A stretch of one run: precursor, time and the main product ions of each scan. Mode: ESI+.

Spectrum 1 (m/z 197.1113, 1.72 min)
70.0359	61
72.0524	21
98.0338	48
98.9498	19
100.0499	17
116.9622	20
124.0890	62
132.9366	38
141.1166	19
150.9479	38
153.0434	17
154.0532	100
169.1144	27
197.1113	36

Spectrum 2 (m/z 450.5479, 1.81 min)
98.9494	9
112.9669	11
130.9785	100
148.9916	68
167.0026	37
171.0027	12
185.0128	12
187.0089	55
191.0051	17
205.0242	64
223.0342	33
357.1027	11
377.0082	20
393.9729	10

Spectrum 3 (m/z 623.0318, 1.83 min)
289.9322	8
331.9447	14
351.9511	9
393.9645	26
413.9709	16
415.9665	15
455.9834	20
457.9774	6
475.9896	25
477.9854	41
540.0038	100
541.0057	10
558.0156	34
623.0314	84

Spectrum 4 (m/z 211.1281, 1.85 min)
70.0357	69
72.0163	15
98.0337	46
104.9870	13
114.0675	38
122.9993	13
138.1061	69
153.0444	14
154.0532	100
155.0578	10
155.1328	16
166.1039	10
183.1314	28
211.1268	64

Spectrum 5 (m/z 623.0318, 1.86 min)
289.9323	7
331.9445	14
351.9525	9
393.9641	25
413.9715	17
415.9666	14
455.9828	22
457.9789	7
475.9894	25
477.9855	39
540.0040	100
541.0068	9
558.0148	34
623.0315	77

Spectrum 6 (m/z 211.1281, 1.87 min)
70.0362	71
86.0695	19
98.0337	42
112.0047	10
114.0670	37
127.0627	19
135.0015	22
137.0495	10
138.1062	78
153.0457	16
154.0528	100
155.1333	16
183.1328	23
211.1281	86

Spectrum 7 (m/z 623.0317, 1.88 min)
289.9319	7
331.9451	15
351.9511	9
393.9642	26
413.9702	16
415.9664	14
455.9830	21
457.9785	8
475.9901	25
477.9852	39
540.0040	100
541.0075	10
558.0154	33
623.0316	84

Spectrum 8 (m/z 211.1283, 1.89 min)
70.0360	62
86.0700	26
98.0339	36
104.9886	16
114.0672	45
123.0007	21
130.9797	11
135.0001	13
138.1061	85
153.0452	17
154.0530	100
155.1348	18
183.1320	33
211.1274	75

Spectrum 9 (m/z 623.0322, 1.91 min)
289.9315	8
331.9448	11
351.9521	10
393.9638	24
413.9712	16
415.9662	15
455.9825	22
457.9797	7
475.9899	25
477.9853	42
540.0042	100
541.0057	9
558.0156	35
623.0318	89

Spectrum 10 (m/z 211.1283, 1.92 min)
70.0363	74
72.0159	11
86.0694	15
98.0336	47
114.0667	43
123.0001	13
135.0018	14
137.0490	16
138.1050	78
153.0460	12
154.0531	100
155.1325	19
183.1315	34
211.1278	64

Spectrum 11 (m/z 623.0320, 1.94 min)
289.9317	8
331.9453	14
351.9520	10
393.9639	23
413.9708	15
415.9668	14
455.9834	22
457.9786	7
475.9898	25
477.9855	40
540.0042	100
541.0068	10
558.0153	34
623.0312	83

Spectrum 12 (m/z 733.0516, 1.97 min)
115.0138	11
130.9793	31
148.9914	33
167.0042	15
223.0342	6
376.6990	4
377.0099	67
386.0145	16
602.0222	13
622.0285	100
623.0311	18
641.0049	6
644.0107	85
645.0179	13

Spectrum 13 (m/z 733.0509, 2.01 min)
130.9792	29
148.9908	35
167.0034	15
377.0083	56
378.0107	4
386.0145	14
602.0211	9
622.0300	100
623.0295	15
644.0115	77
645.0136	11

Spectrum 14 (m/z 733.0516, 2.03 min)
115.0124	7
130.9789	26
148.9911	25
167.0031	13
377.0087	51
386.0151	15
602.0201	11
622.0286	100
623.0287	13
641.0037	5
644.0093	81
645.0137	7

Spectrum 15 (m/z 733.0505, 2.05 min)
115.0129	5
130.9791	34
148.9912	29
167.0038	12
223.0334	4
377.0090	48
386.0128	20
602.0220	12
622.0281	100
623.0325	13
641.0037	6
644.0098	62
645.0147	5

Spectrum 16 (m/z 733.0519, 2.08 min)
115.0129	7
130.9790	34
148.9911	34
167.0028	12
377.0096	52
386.0156	18
602.0208	10
622.0291	100
623.0316	14
644.0114	75
645.0155	8

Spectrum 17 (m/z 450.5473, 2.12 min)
98.9486	15
130.9784	93
148.9917	87
149.9974	14
164.9640	13
167.0036	41
171.0416	11
187.0103	67
191.0058	18
205.0215	100
209.0147	17
223.0330	69
317.0517	13

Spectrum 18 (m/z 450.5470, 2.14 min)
100.9640	9
112.9674	11
130.9795	100
148.9914	43
167.0036	44
177.9736	10
187.0094	49
205.0214	79
207.0365	9
223.0330	56
377.0103	18

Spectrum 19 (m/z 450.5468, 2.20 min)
130.9791	90
148.9922	54
167.0029	42
187.0096	45
191.0029	17
202.9828	10
205.0206	100
223.0340	75

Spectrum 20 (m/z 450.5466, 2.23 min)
115.9350	8
130.9791	100
131.9828	10
148.9911	84
167.0035	32
177.9730	12
187.0107	60
205.0219	95
223.0349	66
317.0468	10

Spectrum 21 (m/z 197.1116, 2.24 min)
70.0362	50
98.0340	41
98.9494	30
100.0495	13
116.9623	14
124.0881	44
132.9355	26
136.9965	13
142.9315	13
150.9481	41
153.0446	16
154.0531	100
169.1137	22
197.1106	32

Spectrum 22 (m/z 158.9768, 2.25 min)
71.9241	13
82.9521	20
83.9881	19
92.9938	100
98.9500	38
98.9943	14
100.9679	10
112.0038	26
112.9660	14
116.9608	13
118.9785	10
130.0417	16
130.9789	30
148.9910	11

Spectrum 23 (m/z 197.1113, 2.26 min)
70.0360	49
72.0516	12
98.0342	61
98.9499	26
112.0037	11
124.0889	59
132.9356	29
137.0497	11
141.1163	18
150.9490	36
153.0467	21
154.0538	100
169.1145	22
197.1106	31

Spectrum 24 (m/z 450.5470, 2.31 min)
98.9500	9
130.9783	100
148.9911	66
167.0031	38
177.9713	13
187.0102	47
188.0136	10
191.0065	8
197.1105	10
205.0215	60
211.1264	10
223.0352	43
377.0064	12
386.0138	15

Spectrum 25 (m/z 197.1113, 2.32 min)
70.0360	56
72.0527	12
98.0337	30
98.9500	20
100.0496	10
124.0889	32
124.9959	16
132.9361	30
141.1175	16
150.9479	21
153.0454	13
154.0536	100
169.1129	19
197.1100	22

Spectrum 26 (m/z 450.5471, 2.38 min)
98.9500	8
112.9675	10
129.0802	6
130.9794	100
148.9913	57
167.0054	28
187.0100	66
205.0222	60
207.0329	9
210.0208	7
211.1289	16
223.0359	49
327.9897	8

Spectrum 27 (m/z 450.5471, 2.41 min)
98.9501	12
130.9798	100
148.9913	70
155.0590	9
156.0583	9
159.0572	9
167.0025	63
187.0086	49
205.0221	89
206.0244	20
211.1261	8
223.0330	85
285.0003	8

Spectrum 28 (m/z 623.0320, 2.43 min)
289.9314	8
331.9449	13
351.9516	9
393.9640	23
413.9707	15
415.9666	14
455.9826	20
457.9795	7
475.9897	24
477.9852	37
540.0038	100
541.0065	8
558.0145	32
623.0313	83

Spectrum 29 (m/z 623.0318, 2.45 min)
289.9319	8
331.9436	13
351.9516	10
393.9639	25
413.9718	16
415.9667	14
455.9825	21
457.9783	7
475.9894	24
477.9852	38
540.0039	100
541.0066	9
558.0152	32
623.0317	87

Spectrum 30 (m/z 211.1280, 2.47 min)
70.0363	73
72.0155	12
86.0688	21
92.9942	15
98.0342	62
104.9865	14
114.0665	41
122.9996	34
138.1057	74
153.0455	18
154.0532	100
155.1345	14
183.1305	36
211.1283	93

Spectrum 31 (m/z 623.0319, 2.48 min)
289.9320	8
331.9450	13
351.9518	10
393.9644	27
413.9709	17
415.9663	15
455.9825	21
457.9798	7
475.9906	23
477.9853	39
540.0038	100
541.0055	10
558.0154	32
623.0317	81

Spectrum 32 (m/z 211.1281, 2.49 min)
70.0362	66
86.0691	24
98.0339	37
114.0668	44
122.9987	10
127.0638	10
135.0034	11
138.1055	64
153.0454	27
154.0534	100
155.1332	21
167.1339	11
183.1315	37
211.1281	62

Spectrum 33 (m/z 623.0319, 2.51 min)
289.9319	8
331.9444	14
351.9514	10
393.9634	24
413.9711	16
415.9658	13
455.9822	22
457.9785	6
475.9899	25
477.9856	41
540.0037	100
541.0056	10
558.0156	34
623.0312	88

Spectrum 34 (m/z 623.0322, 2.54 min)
289.9327	9
290.9156	6
331.9446	15
351.9520	10
393.9645	25
413.9707	17
415.9663	14
455.9823	21
475.9893	22
477.9857	39
540.0042	100
541.0062	9
558.0145	35
623.0322	84

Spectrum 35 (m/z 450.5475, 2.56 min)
70.0364	9
84.0526	11
86.0338	13
130.9788	100
148.9905	59
166.9608	11
167.0037	37
182.0717	10
187.0104	73
191.0024	9
205.0228	62
223.0336	66
328.9804	9
377.0155	9

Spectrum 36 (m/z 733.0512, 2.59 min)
115.0126	5
130.9786	46
148.9910	34
167.0026	15
377.0084	57
386.0136	10
397.0215	5
602.0185	8
622.0296	100
623.0303	13
644.0103	51
645.0179	6

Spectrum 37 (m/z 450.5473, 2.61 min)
84.0511	12
86.0323	12
112.9654	31
129.0793	23
130.9790	92
148.9913	64
167.0038	28
171.0581	10
187.0084	62
205.0230	100
223.0331	51
227.1025	11
377.0068	11
393.9656	13

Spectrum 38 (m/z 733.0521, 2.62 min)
115.0130	5
130.9791	41
148.9916	29
167.0032	17
377.0084	46
386.0152	14
397.0205	6
602.0204	11
622.0294	100
623.0317	14
644.0104	50
645.0167	5
697.9940	4

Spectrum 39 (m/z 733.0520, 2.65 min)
115.0122	6
130.9791	43
148.9905	24
155.0606	4
167.0036	13
223.0322	4
377.0089	47
386.0120	12
397.0212	5
602.0218	9
622.0295	100
623.0303	18
644.0089	52
645.0153	6

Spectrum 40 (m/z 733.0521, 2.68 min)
115.0146	6
130.9789	34
148.9912	30
155.0614	4
167.0038	16
171.0592	5
377.0089	42
386.0150	12
602.0231	6
622.0293	100
623.0302	15
640.9997	5
644.0086	50
645.0143	5

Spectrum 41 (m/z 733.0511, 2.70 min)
115.0123	5
130.9789	35
148.9910	34
155.0620	6
167.0032	20
171.0579	6
377.0080	50
386.0125	12
602.0226	13
622.0278	100
623.0292	15
641.0003	5
644.0111	58
645.0177	5

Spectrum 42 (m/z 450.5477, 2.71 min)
110.0485	18
112.9661	17
129.0810	21
130.9790	100
136.0527	18
148.9927	58
155.0595	16
167.0050	54
187.0093	80
205.0222	80
223.0308	56
240.1207	10
405.0175	10
415.9690	10

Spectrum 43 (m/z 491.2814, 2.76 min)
70.0365	16
127.0656	5
129.0811	9
136.0545	40
137.0560	9
155.0596	5
167.0036	5
171.0559	10
181.0764	5
229.1394	100
230.1431	15
235.1293	20
236.1352	5
263.1256	10

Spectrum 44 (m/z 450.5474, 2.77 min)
70.0359	23
110.0454	15
115.0634	15
129.0791	16
130.9787	100
148.9921	66
167.0033	49
177.9755	11
187.0097	38
205.0201	57
206.0258	11
223.0332	43
226.1392	11
377.0100	11

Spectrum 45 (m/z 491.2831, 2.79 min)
70.0361	15
84.0532	4
86.0676	5
115.0632	4
129.0775	5
136.0539	50
137.0569	8
148.9923	5
229.1393	100
230.1430	17
235.1291	9
263.1263	9

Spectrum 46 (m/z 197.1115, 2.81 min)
70.0363	45
72.0513	28
72.9077	14
98.0340	67
98.9502	19
124.0888	77
124.9948	14
132.9354	26
141.1171	21
150.9469	29
153.0461	27
154.0528	100
169.1144	52
197.1099	47

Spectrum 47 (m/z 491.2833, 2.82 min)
70.0359	26
84.0534	7
86.0311	5
127.0629	6
129.0794	10
130.9786	6
136.0533	50
137.0575	10
183.1304	5
197.1116	6
211.1292	6
229.1395	100
230.1424	18
235.1292	16

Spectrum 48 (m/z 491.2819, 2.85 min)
70.0363	21
110.0474	6
116.0469	5
120.0572	10
129.0779	11
136.0533	42
148.9904	5
169.1143	5
183.1316	5
227.0867	6
229.1396	100
230.1421	16
235.1310	14
263.1241	5

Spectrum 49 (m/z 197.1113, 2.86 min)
70.0357	62
72.0514	15
98.0338	45
98.9505	22
124.0887	43
124.9957	15
132.9357	26
136.9971	16
141.1178	15
150.9485	19
153.0444	25
154.0538	100
169.1149	24
197.1126	38

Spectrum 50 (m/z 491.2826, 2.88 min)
70.0359	18
84.0526	4
116.0464	4
120.0579	10
129.0796	6
136.0534	53
137.0568	4
169.1126	5
171.0576	4
226.1413	7
227.0898	6
229.1397	100
230.1427	18
235.1291	18

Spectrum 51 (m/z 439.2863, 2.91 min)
70.0355	47
86.0694	21
98.0351	12
110.0466	14
126.0317	12
129.0790	23
169.1150	12
183.1305	54
211.1272	37
229.1393	100
230.1431	14
263.1255	17
326.1977	65
327.2009	14

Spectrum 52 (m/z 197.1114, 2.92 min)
70.0360	46
98.0341	47
98.9500	23
100.0499	11
116.9630	22
124.0890	40
124.9957	14
132.9374	19
150.9488	17
153.0452	24
154.0526	100
155.0577	14
169.1157	27
197.1104	35

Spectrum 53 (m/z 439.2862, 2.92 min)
70.0356	40
86.0683	15
98.0341	10
110.0458	12
129.0794	14
130.9785	13
136.0538	9
169.1146	16
183.1313	50
211.1288	25
229.1396	100
230.1408	11
326.1962	46
327.1973	10

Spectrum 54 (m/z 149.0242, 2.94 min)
73.0182	14
74.9969	27
93.0113	24
114.9819	32
132.9920	100

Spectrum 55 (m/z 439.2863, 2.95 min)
70.0361	21
86.0690	20
110.0473	12
129.0801	20
148.9913	7
169.1120	11
183.1314	61
197.1089	8
211.1268	24
229.1393	100
230.1435	13
263.1246	8
326.1970	32
327.2015	11

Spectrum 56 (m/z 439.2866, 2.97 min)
70.0356	37
84.0543	7
86.0691	11
126.0323	8
129.0806	17
130.9812	6
148.9919	6
183.1309	86
184.1370	17
211.1271	59
212.1317	9
229.1392	100
230.1434	14
326.1987	19

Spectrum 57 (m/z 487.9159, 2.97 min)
70.0359	27
84.0542	43
116.0466	100
120.0569	28
129.0794	66
136.0541	42
169.1144	47
197.1130	18
217.1175	29
226.1408	56
227.0858	42
245.1159	25
389.2094	21
486.2314	21

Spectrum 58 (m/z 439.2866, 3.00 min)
70.0354	25
86.0701	9
110.0458	7
116.0467	13
129.0803	10
130.9785	8
148.9908	7
183.1314	100
184.1342	11
211.1283	67
212.1290	7
229.1393	81
230.1437	13
326.1971	22

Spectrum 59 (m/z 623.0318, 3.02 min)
289.9321	8
331.9445	14
351.9521	10
393.9643	25
413.9709	16
415.9665	14
455.9822	22
457.9784	7
475.9894	23
477.9854	38
540.0038	100
541.0076	10
558.0147	33
623.0317	81

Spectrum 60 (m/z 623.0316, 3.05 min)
289.9311	9
331.9443	15
351.9522	9
393.9635	25
413.9712	16
415.9670	14
455.9823	21
457.9783	8
475.9890	23
477.9860	39
540.0037	100
541.0059	9
558.0153	33
623.0309	86

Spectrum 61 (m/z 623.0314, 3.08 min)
289.9315	7
331.9448	14
351.9513	11
393.9637	26
413.9713	16
415.9663	14
455.9822	22
457.9791	7
475.9900	25
477.9843	40
540.0038	100
541.0064	10
558.0151	35
623.0309	86

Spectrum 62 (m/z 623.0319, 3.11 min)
289.9330	8
331.9444	12
351.9525	8
393.9635	24
413.9710	15
415.9663	14
455.9836	23
457.9789	6
475.9899	21
477.9852	41
540.0037	100
541.0068	10
558.0154	31
623.0314	86

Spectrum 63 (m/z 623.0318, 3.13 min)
289.9322	9
331.9445	13
351.9522	11
393.9640	26
413.9713	16
415.9670	14
455.9827	20
457.9780	7
475.9895	24
477.9854	39
540.0037	100
541.0065	9
558.0153	33
623.0314	80

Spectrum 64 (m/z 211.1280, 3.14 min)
70.0358	62
86.0686	24
98.0349	53
114.0677	44
123.0006	11
127.0651	11
138.1059	74
153.0467	15
154.0532	100
155.0577	12
166.1017	13
183.1307	28
194.0990	14
211.1277	81

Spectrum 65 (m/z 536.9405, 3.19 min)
70.0365	27
84.0536	19
120.0579	14
129.0801	35
136.0542	16
169.1144	28
197.1114	15
217.1179	18
226.1389	28
240.1189	12
263.1260	100
264.1283	20
326.1597	11
389.1793	23

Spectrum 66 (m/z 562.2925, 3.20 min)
70.0364	16
84.0536	10
86.0338	15
120.0586	26
129.0803	15
143.0602	12
155.0622	13
166.0652	16
209.0739	14
226.1409	23
263.1258	100
264.1284	17
326.1588	16
536.2881	20

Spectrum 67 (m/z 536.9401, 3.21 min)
70.0360	26
84.0534	17
120.0569	15
129.0793	34
136.0535	23
166.0655	14
169.1140	31
197.1115	19
226.1396	28
240.1203	13
263.1258	100
264.1306	19
326.1622	11
389.1782	17

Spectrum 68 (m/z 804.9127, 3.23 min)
70.0358	13
86.0331	20
120.0573	15
129.0795	30
143.0593	13
155.0608	13
171.0565	17
189.0682	19
263.1268	100
264.1302	15
374.1615	13
389.1800	15
633.3113	13
804.9085	35

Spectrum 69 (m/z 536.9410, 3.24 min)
70.0357	29
84.0533	32
110.0473	14
120.0575	23
129.0793	32
169.1140	30
197.1125	14
217.1175	20
226.1392	35
240.1185	14
263.1266	100
264.1301	13
326.1609	14
389.1798	18

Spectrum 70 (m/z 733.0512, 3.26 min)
70.0368	7
115.0125	9
127.0635	7
130.9787	38
148.9906	25
167.0034	15
171.0564	9
377.0096	48
386.0158	14
602.0211	11
622.0295	100
623.0342	14
644.0116	58
645.0104	7

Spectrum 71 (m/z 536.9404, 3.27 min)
70.0360	37
84.0530	24
120.0580	20
129.0803	50
136.0524	15
169.1145	38
197.1139	19
217.1180	23
226.1405	19
240.1208	19
263.1261	100
264.1296	17
326.1669	14
389.1849	15

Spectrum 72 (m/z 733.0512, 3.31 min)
129.0796	9
130.9788	38
148.9910	32
155.0622	8
167.0025	9
171.0574	9
226.1033	6
377.0095	57
386.0183	19
602.0197	10
622.0275	100
623.0309	18
644.0114	67
645.0109	11

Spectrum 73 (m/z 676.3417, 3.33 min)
70.0364	23
86.0691	14
115.0629	11
120.0582	18
127.0625	15
129.0808	16
143.0967	13
155.0630	14
166.0678	14
171.0575	21
226.1405	23
263.1253	100
264.1281	19
376.1626	12

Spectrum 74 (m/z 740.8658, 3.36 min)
115.0613	15
120.0562	17
129.0809	16
143.0939	16
155.0619	22
171.0564	23
217.1197	15
226.1040	16
226.1389	18
233.0814	19
245.1128	15
263.1259	100
264.1299	18
622.0289	31

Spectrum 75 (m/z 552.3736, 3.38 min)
70.0357	16
86.0692	8
115.0637	4
129.0795	9
183.1312	41
184.1338	5
211.1284	44
212.1286	8
229.1399	100
230.1430	11
263.1260	5
324.2183	9
439.2855	5
552.3713	7

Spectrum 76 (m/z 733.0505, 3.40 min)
120.0559	8
127.0626	9
130.9790	41
148.9912	32
155.0632	11
167.0036	19
171.0585	10
263.1265	7
377.0094	56
386.0126	9
622.0284	100
623.0289	19
644.0110	73
645.0132	9

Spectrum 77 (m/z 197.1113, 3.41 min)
70.0363	63
72.0509	10
98.0340	50
98.9494	13
112.0040	9
116.9628	10
124.0890	58
124.9955	10
132.9357	17
141.1160	12
154.0533	100
155.0544	9
169.1142	32
197.1106	23

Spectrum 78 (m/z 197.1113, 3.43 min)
70.0362	46
72.0519	16
98.0341	51
98.9502	17
100.0486	11
110.0471	9
124.0900	56
124.9975	10
141.1176	16
150.9485	10
153.0449	29
154.0531	100
169.1143	22
197.1109	30

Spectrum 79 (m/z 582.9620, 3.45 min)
70.0357	24
110.0482	31
120.0566	18
129.0798	30
155.0619	17
166.0675	17
169.1147	28
189.0698	16
197.1103	19
226.1398	16
263.1262	100
266.1499	16
326.1658	21
558.0137	27

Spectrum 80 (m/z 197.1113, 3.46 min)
70.0359	53
72.0526	11
98.0338	53
98.9495	11
100.0485	11
124.0886	39
124.9944	8
132.9360	14
141.1175	9
150.9483	11
153.0456	24
154.0535	100
169.1139	24
197.1112	29

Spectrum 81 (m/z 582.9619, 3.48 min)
70.0353	22
110.0475	26
120.0573	14
129.0782	22
130.9796	11
169.1141	20
171.0577	22
197.1094	10
226.1399	14
263.1262	100
264.1296	13
326.1635	10
372.1807	12
558.0127	27

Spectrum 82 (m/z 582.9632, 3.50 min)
70.0354	21
110.0468	32
120.0567	22
127.0641	23
129.0793	44
136.0527	19
169.1129	37
171.0571	23
211.1301	17
226.1406	19
263.1266	100
264.1302	20
266.1503	18
558.0176	28

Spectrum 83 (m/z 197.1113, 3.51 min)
70.0360	63
98.0345	58
98.9491	23
110.0468	16
124.0885	50
124.9949	20
132.9361	24
137.0488	22
141.1171	15
150.9479	18
153.0472	22
154.0533	100
169.1137	16
197.1117	43

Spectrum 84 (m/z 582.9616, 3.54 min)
70.0359	48
84.0526	18
102.0296	14
110.0453	35
120.0568	23
129.0788	26
136.0541	16
155.0629	19
168.9979	13
169.1159	17
263.1250	100
264.1274	14
526.2423	16
558.0154	22

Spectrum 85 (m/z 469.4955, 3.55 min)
70.0367	44
84.0528	27
110.0457	34
120.0573	45
129.0792	100
130.9796	74
136.0544	62
148.9904	42
167.0030	39
169.1137	31
217.1157	35
226.1396	56
231.1098	30
263.1254	74

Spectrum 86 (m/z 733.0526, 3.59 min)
70.0367	17
127.0640	13
129.0792	11
130.9796	42
148.9918	36
155.0600	12
167.0027	20
169.1156	13
171.0568	14
377.0101	51
386.0140	23
602.0222	14
622.0297	100
644.0085	100

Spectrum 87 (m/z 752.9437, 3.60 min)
70.0366	8
86.0337	10
120.0565	8
127.0624	5
129.0798	8
147.0557	6
155.0609	9
171.0567	9
189.0714	6
199.0886	5
211.1294	8
263.1280	44
360.1832	100
361.1888	18

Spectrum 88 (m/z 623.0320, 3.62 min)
289.9316	8
331.9448	14
351.9506	10
393.9640	25
413.9706	15
415.9664	16
455.9834	22
457.9786	6
475.9904	25
477.9858	38
540.0042	100
541.0051	9
558.0150	33
623.0317	82

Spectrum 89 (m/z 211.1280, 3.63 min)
70.0361	68
86.0692	21
98.0335	45
114.0666	29
123.0006	14
127.0614	12
137.0472	9
138.1055	67
153.0462	13
154.0534	100
155.1351	14
166.1023	10
183.1304	39
211.1282	66

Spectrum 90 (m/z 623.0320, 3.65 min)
289.9317	8
331.9450	12
351.9518	9
393.9642	25
413.9711	16
415.9667	15
455.9829	21
457.9787	7
475.9897	24
477.9854	39
540.0035	100
541.0059	9
558.0145	34
623.0317	87

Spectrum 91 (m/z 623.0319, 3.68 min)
289.9316	9
331.9445	14
351.9509	10
393.9637	25
413.9708	15
415.9668	15
455.9825	20
457.9789	6
475.9897	24
477.9847	38
540.0035	100
541.0070	9
558.0151	33
623.0313	89

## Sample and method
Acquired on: impact HD
Preparation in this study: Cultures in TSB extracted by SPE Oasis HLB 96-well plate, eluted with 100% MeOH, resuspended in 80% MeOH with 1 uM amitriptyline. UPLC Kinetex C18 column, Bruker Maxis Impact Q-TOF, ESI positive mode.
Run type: pooled QC
Dataset: Human Skin Microbiome Isolates
Accession: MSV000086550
